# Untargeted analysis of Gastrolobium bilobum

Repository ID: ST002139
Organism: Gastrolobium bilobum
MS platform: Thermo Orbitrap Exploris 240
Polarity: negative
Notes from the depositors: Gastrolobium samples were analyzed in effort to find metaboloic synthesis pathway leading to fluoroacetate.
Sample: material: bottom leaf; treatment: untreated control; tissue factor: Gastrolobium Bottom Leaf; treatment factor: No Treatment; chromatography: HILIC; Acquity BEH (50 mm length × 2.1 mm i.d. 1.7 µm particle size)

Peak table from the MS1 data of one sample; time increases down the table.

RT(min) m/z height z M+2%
1.23 102.9488 1.2e5 - -
1.23 124.9840 6.2e4 - -
1.23 377.1089 2.0e5 - -
1.23 323.1349 1.6e5 - -
1.23 202.0740 7.1e4 - -
1.23 162.8934 5.0e4 - -
1.24 340.1250 1.0e5 - -
1.24 451.1378 5.1e4 - -
1.24 145.9418 4.9e4 - -
1.24 394.0990 1.6e5 - -
1.24 188.9331 1.3e5 - -
1.24 298.0779 5.1e4 - -
1.24 506.1881 1.2e5 - -
1.24 331.1036 1.1e5 - -
1.24 226.9092 6.2e4 - -
1.24 489.1975 8.9e4 - -
1.25 458.1516 4.3e5 1 -
1.25 568.2612 2.7e5 1 -
1.25 441.1613 2.4e5 1 -
1.25 281.0515 1.9e5 - -
1.25 547.1570 9.8e4 - -
1.25 182.8967 5.6e4 - -
1.25 479.1605 5.4e4 - -
1.25 551.2709 3.1e5 1 -
1.25 431.1325 1.0e5 - -
1.25 541.2423 7.6e4 - -
1.25 197.0092 7.5e4 - -
1.25 192.8406 5.5e4 - -
1.25 209.0666 5.0e4 - -
1.25 551.1770 6.3e4 - -
1.26 68.9958 1.1e5 - -
1.26 328.1250 6.2e4 - -
1.26 159.8787 5.1e4 - -
1.26 423.0596 5.0e4 - -
1.26 189.0768 2.1e5 - -
1.26 228.9994 1.3e5 - -
1.26 439.1823 1.4e5 - -
1.26 366.8570 8.8e4 - -
1.26 456.1722 1.7e5 - -
1.27 129.0193 3.8e5 - -
1.27 197.8898 1.9e5 - -
1.27 311.1349 5.6e4 - -
1.27 161.8847 5.1e4 - -
1.27 437.1275 3.7e5 1 -
1.27 180.8996 1.8e5 - -
1.27 189.9315 1.4e5 - -
1.27 199.8868 7.1e4 - -
1.27 388.8412 5.2e4 - -
1.27 161.0819 2.4e5 - -
1.27 425.1765 5.2e4 - -
1.27 359.1115 3.8e5 1 32
1.27 336.8588 1.6e5 - -
1.27 487.1244 9.3e4 - -
1.27 338.8593 5.6e4 - -
1.27 227.0586 8.5e4 - -
1.27 136.9099 6.1e4 - -
1.27 225.8974 5.3e4 - -
1.28 337.1410 4.9e4 - -
1.28 179.0384 4.8e4 - -
1.28 465.1444 7.9e4 - -
1.28 376.8121 5.9e4 - -
1.28 470.1879 5.4e4 - -
1.28 472.1674 5.4e4 - -
1.28 427.1616 5.3e4 - -
1.28 255.0111 5.0e4 - -
1.28 410.0515 1.3e5 - -
1.28 296.9815 1.3e5 - -
1.28 453.1977 8.0e4 - -
1.28 162.8935 6.0e4 - -
1.28 515.1383 5.3e4 - -
1.29 492.1360 5.9e4 - -
1.29 475.1459 4.7e4 - -
1.29 427.1819 1.1e5 - -
1.29 444.1724 1.4e5 - -
1.29 73.0295 1.3e5 - -
1.29 345.9866 5.3e4 - -
1.29 501.1954 8.6e4 - -
1.29 362.1096 7.7e4 - -
1.29 185.0067 6.8e4 - -
1.30 423.1792 1.8e5 1 33
1.30 291.0358 1.2e5 - -
1.30 356.1198 1.1e5 - -
1.30 519.1720 9.7e4 - -
1.30 284.9317 8.3e4 - -
1.30 192.8405 4.8e4 - -
1.30 68.0142 4.8e4 - -
1.30 350.0729 2.3e5 - -
1.30 505.2293 1.9e5 1 -
1.30 214.9178 9.3e4 - -
1.30 436.0732 8.8e4 - -
1.30 121.0394 5.0e4 - -
1.30 478.1567 2.6e5 1 -
1.30 297.0464 2.1e5 - -
1.30 461.1665 1.5e5 1 -
1.30 288.9653 1.3e5 - -
1.30 379.0996 1.3e5 - -
1.30 339.1296 9.6e4 - -
1.30 451.1376 7.3e4 - -
1.30 73.0295 1.8e5 - -
1.30 68.9956 1.3e5 - -
